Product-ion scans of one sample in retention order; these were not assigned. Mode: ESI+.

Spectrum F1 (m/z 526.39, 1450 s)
227.1781   67
455.1086   17
508.3592   8
509.1320   100
518.2203   11

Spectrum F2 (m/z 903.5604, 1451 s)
315.1233   13
383.3343   5
551.0964   8
595.6570   4
639.3071   29
655.2711   6
683.2470   7
777.3122   6
803.0794   8
817.3952   100
831.4902   25
839.4053   5
859.2798   5
860.7773   5

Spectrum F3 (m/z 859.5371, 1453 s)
315.1655   1
336.3419   1
391.2177   1
418.7535   1
507.1238   1
523.0668   2
595.3700   11
733.5503   3
773.4103   24
774.1483   1
787.2571   2
794.5673   1
815.5035   2
823.7427   3
841.1697   1
859.5446   100

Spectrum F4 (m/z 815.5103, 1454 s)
243.2841   5
285.3024   7
303.2170   5
479.4117   7
497.4714   7
523.1423   12
525.0323   7
550.8965   22
551.4054   4
567.1578   6
585.3220   4
595.4993   4
618.3721   5
629.1514   12
689.3091   18
693.9269   12
695.5883   6
721.6321   5
729.3280   100
737.1336   5
743.2809   8
755.5294   6
757.6490   4
797.3177   11

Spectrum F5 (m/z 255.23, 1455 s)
81.0787   5
113.0575   4
148.9874   5
157.0432   4
159.0859   5
166.9416   4
171.1487   7
173.1735   4
181.0580   5
185.0498   10
191.1421   9
199.1594   8
209.2662   13
213.1005   6
219.2414   18
227.0572   6
237.1443   100

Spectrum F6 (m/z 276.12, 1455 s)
98.1160   6
134.8546   9
137.1156   7
137.9518   8
144.9030   5
147.0443   7
148.1192   5
149.8674   14
152.0869   10
158.1781   10
162.1643   5
176.0326   7
185.0267   8
186.1530   14
190.1391   8
201.0744   7
202.2005   5
204.2477   11
205.1714   15
208.1834   9
209.2236   7
214.1471   24
214.9384   5
216.1699   9
218.1206   16
219.9764   7
228.8770   5
231.1139   20
232.1556   12
234.1221   15
240.0725   6
243.9608   9
248.1287   38
257.9862   100
259.2619   37
262.0854   8

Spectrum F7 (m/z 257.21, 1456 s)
207.1182   10
225.0089   100
239.0344   14
243.0138   10

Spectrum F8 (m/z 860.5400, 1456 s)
243.2789   15
375.2773   14
391.4179   5
419.3686   18
447.4239   6
480.3302   11
507.4155   14
508.5404   15
523.3091   10
524.2611   9
542.0769   12
568.5685   10
595.4095   40
596.3786   7
612.1863   9
617.6605   13
663.4129   19
669.5873   5
716.5297   7
734.3069   7
771.0110   13
773.3500   75
773.9864   41
774.5346   100
786.0367   13
787.4803   20
788.3409   21
818.4775   8
842.1848   26

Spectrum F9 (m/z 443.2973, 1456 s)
168.9838   7
182.0557   6
187.9768   8
243.2815   68
244.0512   8
245.0925   5
259.8756   5
280.3288   15
316.1348   17
317.0447   7
326.1664   13
327.0570   9
329.0717   13
333.3831   9
340.3897   5
343.3265   9
350.1458   5
359.2881   5
362.9509   7
365.1282   6
369.1575   5
372.8904   6
379.1274   22
384.1548   15
392.3978   7
393.3615   9
397.2292   42
399.0991   11
402.3260   5
407.3973   44
413.3776   8
416.3239   11
424.2815   8
425.0372   100
426.2072   61
429.1168   8

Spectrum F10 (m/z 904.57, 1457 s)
375.1997   9
419.3075   8
463.2239   14
479.1631   11
551.3283   38
552.3771   23
567.2545   14
567.8918   14
581.2847   7
611.4061   14
639.4370   70
640.6517   6
656.5206   20
675.3939   7
724.1677   8
759.3862   12
768.2856   8
778.5866   16
807.9954   7
817.4574   55
818.4489   100
846.2819   19
860.1798   38
876.3665   7
886.2668   46
902.8897   43

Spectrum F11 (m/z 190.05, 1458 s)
147.0801   5
149.0049   100
162.0790   7
171.9713   21
172.9290   4

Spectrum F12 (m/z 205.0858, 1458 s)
148.9702   100
163.1435   4
177.0492   10
187.1174   18
188.1721   6

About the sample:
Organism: Spheciospongia vesparium
MS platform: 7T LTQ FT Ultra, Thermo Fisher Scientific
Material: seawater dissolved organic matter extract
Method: reverse phase LC, positive ESI, FT-ICR
Setting: near-shore hard bottom reef
Treatment: exhalent seawater
Dataset: MetaboLights MTBLS281 - GNPS Sponge exhalent seawater contains a unique chemical profile of dissolved organic matter
Keywords: Coral reef sea water
Accession: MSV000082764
